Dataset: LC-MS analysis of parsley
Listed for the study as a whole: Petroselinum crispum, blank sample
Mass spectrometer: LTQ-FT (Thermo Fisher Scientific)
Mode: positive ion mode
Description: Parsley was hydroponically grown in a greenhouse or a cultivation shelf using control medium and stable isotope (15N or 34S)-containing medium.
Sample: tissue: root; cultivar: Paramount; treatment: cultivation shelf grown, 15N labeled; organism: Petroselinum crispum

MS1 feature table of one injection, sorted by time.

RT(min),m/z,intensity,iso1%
87.99,401.1952,1.7e6,20
89.62,497.3358,2.2e6,21
89.62,993.6675,1.6e5,47
89.97,373.2139,1.6e5,21
90.44,523.3519,5.2e5,25
91.51,811.4105,3.6e5,40
93.30,523.3523,1.9e5,25
93.81,827.3848,2.0e5,41
94.95,326.2113,3.2e5,19
97.32,605.4101,1.3e5,35
97.41,328.2270,1.9e5,20
99.49,453.3515,2.1e5,38
99.49,715.5452,1.5e5,51
99.49,824.6738,1.3e5,57
99.52,666.6030,7.2e5,38
99.52,697.5339,6.4e5,50
99.52,268.2059,6.1e5,15
99.52,471.3620,5.9e5,33
99.52,783.6468,2.5e5,50
99.52,512.3887,2.2e5,28
99.52,309.2325,1.9e5,19
99.52,738.5612,1.6e5,58
99.52,639.5566,1.6e5,-
99.52,937.8624,1.5e5,64
99.52,641.5084,1.3e5,48
99.55,869.7598,1.5e5,59
99.55,640.5697,1.3e5,64
99.58,643.5877,2.4e5,-
99.85,961.8445,1.4e5,-
99.91,649.5589,1.6e5,45
100.24,605.4104,1.4e5,43
100.39,467.2794,1.9e5,28
100.47,621.4413,4.5e5,39
100.69,449.2689,2.3e5,31
100.81,409.2738,3.2e5,26
100.81,454.3318,1.8e5,27
100.81,426.3005,1.7e5,26
100.90,484.3057,7.9e5,25
100.90,950.5787,4.6e5,67
100.90,393.2425,1.6e5,25
100.93,436.3209,9.2e5,26
100.98,391.2627,2.0e6,22
100.98,408.2897,2.0e5,26
100.98,422.3054,1.6e5,24
100.98,803.5017,1.5e5,61
100.98,798.5468,1.3e5,49
100.98,413.2452,1.3e5,34
100.98,429.2191,1.3e5,26
101.13,409.2739,1.8e5,25
101.13,702.2143,1.8e5,49
101.20,538.3894,1.9e5,36
101.96,605.4104,2.2e5,40
102.57,666.6042,2.4e5,38
103.12,538.3895,1.6e5,33
103.17,468.3476,2.0e5,32
103.17,423.2897,1.5e5,31
103.59,600.4186,1.5e5,44
103.87,599.4100,2.1e5,-
104.00,438.3368,1.4e5,31
104.06,375.2682,6.8e5,24
104.06,807.5332,4.5e5,55
104.06,415.2607,4.3e5,23
104.06,424.3213,1.8e5,26
104.06,410.3055,1.6e5,27
104.06,431.2348,1.5e5,30
104.14,837.5444,3.2e5,60
104.16,589.4102,1.3e5,35
104.19,423.2891,1.3e6,25
104.19,468.3475,2.5e5,34
104.19,454.3318,2.0e5,24
104.19,461.2456,1.7e5,27
104.22,445.2714,5.5e5,26
104.22,867.5544,4.0e5,59
